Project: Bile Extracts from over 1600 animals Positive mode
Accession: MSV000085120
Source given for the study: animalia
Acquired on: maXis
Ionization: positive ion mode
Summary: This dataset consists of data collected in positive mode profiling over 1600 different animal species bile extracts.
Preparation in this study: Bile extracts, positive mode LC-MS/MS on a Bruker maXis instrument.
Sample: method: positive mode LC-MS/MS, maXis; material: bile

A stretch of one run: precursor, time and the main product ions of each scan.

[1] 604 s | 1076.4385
m/z (Th);height
804.485;1000
806.497;926
805.490;727
807.467;255
942.421;129
804.338;121
805.382;121
808.510;116
940.451;97
943.444;80

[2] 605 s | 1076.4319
m/z (Th);height
804.487;1000
806.500;510
805.482;425
807.510;232
807.462;156
805.387;102
526.262;96
804.305;95
226.957;90
942.461;86

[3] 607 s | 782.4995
m/z (Th);height
486.263;1000
148.003;611
780.488;377
487.264;311
526.249;258
657.492;158
504.270;120
782.498;113
184.073;105
527.261;92

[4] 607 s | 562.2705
m/z (Th);height
494.286;1000
495.291;309
560.495;135
493.262;102
559.519;80
162.050;71
494.208;69
559.486;65
492.272;58
492.307;58

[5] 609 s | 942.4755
m/z (Th);height
804.484;1000
806.503;888
805.487;497
526.256;497
807.508;430
808.502;150
807.412;102
939.771;96
527.249;91
226.950;69

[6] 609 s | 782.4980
m/z (Th);height
486.266;1000
148.002;983
780.479;371
487.270;295
526.255;229
504.274;184
657.485;168
782.501;162
780.415;130
146.981;105

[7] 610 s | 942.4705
m/z (Th);height
806.496;1000
804.478;925
526.254;507
805.477;498
807.497;420
808.502;145
527.259;122
806.346;85
940.764;85
809.510;80

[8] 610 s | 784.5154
m/z (Th);height
486.259;1000
148.003;640
487.269;248
184.072;145
782.503;128
504.266;113
146.981;109
781.468;96
488.256;87
361.246;85

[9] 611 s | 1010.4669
m/z (Th);height
806.491;1000
804.478;972
805.494;457
807.507;325
805.438;187
526.263;145
808.504;120
527.270;92
804.367;84
809.511;81

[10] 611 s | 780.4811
m/z (Th);height
486.265;1000
148.004;912
780.482;561
526.258;357
504.280;247
527.259;211
486.198;158
487.258;138
487.238;117
657.483;109

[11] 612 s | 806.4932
m/z (Th);height
526.255;1000
806.492;894
804.482;632
527.259;317
528.258;96
510.252;42

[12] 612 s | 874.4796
m/z (Th);height
806.497;1000
804.481;795
807.493;539
805.477;470
526.251;419
808.507;223
527.254;150
807.404;96
806.358;88
528.248;61

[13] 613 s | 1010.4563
m/z (Th);height
806.485;1000
804.476;972
805.475;457
807.499;414
808.495;203
526.236;122
804.365;116
806.354;114
226.951;101
942.416;86

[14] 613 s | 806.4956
m/z (Th);height
526.256;1000
806.497;870
804.481;572
527.262;342
528.242;75
529.269;35
510.238;33
804.288;32
510.267;31

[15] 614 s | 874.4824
m/z (Th);height
806.497;1000
804.484;557
526.248;454
807.495;342
805.488;342
808.504;142
527.260;126
809.492;85
804.327;60
226.948;59

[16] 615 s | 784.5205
m/z (Th);height
148.000;1000
486.262;963
487.269;344
184.073;269
504.270;185
486.169;140
146.978;127
488.272;124
361.239;121
784.517;95

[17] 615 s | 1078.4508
m/z (Th);height
806.500;1000
804.475;788
805.485;518
807.493;338
226.948;176
808.505;139
526.267;136
804.383;134
804.271;133
942.486;124

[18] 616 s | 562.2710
m/z (Th);height
494.288;1000
495.293;322
560.517;130
560.436;91
559.544;88
495.232;76
250.261;72
264.276;71
494.189;60
135.001;55

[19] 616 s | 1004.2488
m/z (Th);height
1004.258;1000
804.484;647
226.951;336
806.516;271
805.502;218
807.495;213
808.505;203
806.479;194
526.254;193
355.068;129

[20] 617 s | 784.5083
m/z (Th);height
486.265;1000
148.001;829
184.068;363
487.266;337
504.257;161
487.216;132
782.496;117
658.497;103
782.455;92
361.248;79

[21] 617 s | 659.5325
m/z (Th);height
291.190;1000
659.539;291
292.194;270
226.954;68
657.499;67
589.542;64
226.934;60
124.082;59
590.490;57
291.117;54

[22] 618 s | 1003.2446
m/z (Th);height
1003.244;1000
806.498;103
804.463;102
807.511;83
226.948;65
355.069;61
371.102;53
372.097;50
356.067;47
805.475;46

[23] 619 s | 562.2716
m/z (Th);height
494.284;1000
495.280;250
495.249;118
559.512;104
560.527;99
236.235;98
492.271;97
560.469;96
158.955;71
492.209;61

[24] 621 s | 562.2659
m/z (Th);height
494.285;1000
495.297;468
492.278;154
559.491;98
560.516;94
494.171;62
428.284;61
496.275;59
494.498;52
560.443;52

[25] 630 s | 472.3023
m/z (Th);height
472.306;1000
135.000;138
454.308;98
397.276;82
470.283;78
397.253;72
455.296;53
470.490;51
415.274;49
454.245;34

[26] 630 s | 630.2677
m/z (Th);height
494.284;1000
495.294;317
158.963;138
226.951;123
494.218;103
492.283;87
628.584;70
627.554;65
561.309;54

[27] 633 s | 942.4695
m/z (Th);height
806.496;1000
804.471;406
807.501;347
526.255;305
805.482;222
808.492;174
226.949;155
806.374;109
939.703;90
527.249;89

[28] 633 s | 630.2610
m/z (Th);height
494.289;1000
495.283;311
494.207;157
627.565;105
492.270;74
226.946;64
158.964;62
495.144;60
493.285;58
291.177;57

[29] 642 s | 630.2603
m/z (Th);height
494.285;1000
495.292;497
495.240;235
492.269;159
226.946;123
158.958;117
496.294;78
627.577;71
230.987;66
628.565;64

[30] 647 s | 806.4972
m/z (Th);height
526.254;1000
806.498;984
527.263;500
804.461;431
510.270;206
226.954;180
668.577;105
668.614;82
158.961;76
525.239;67
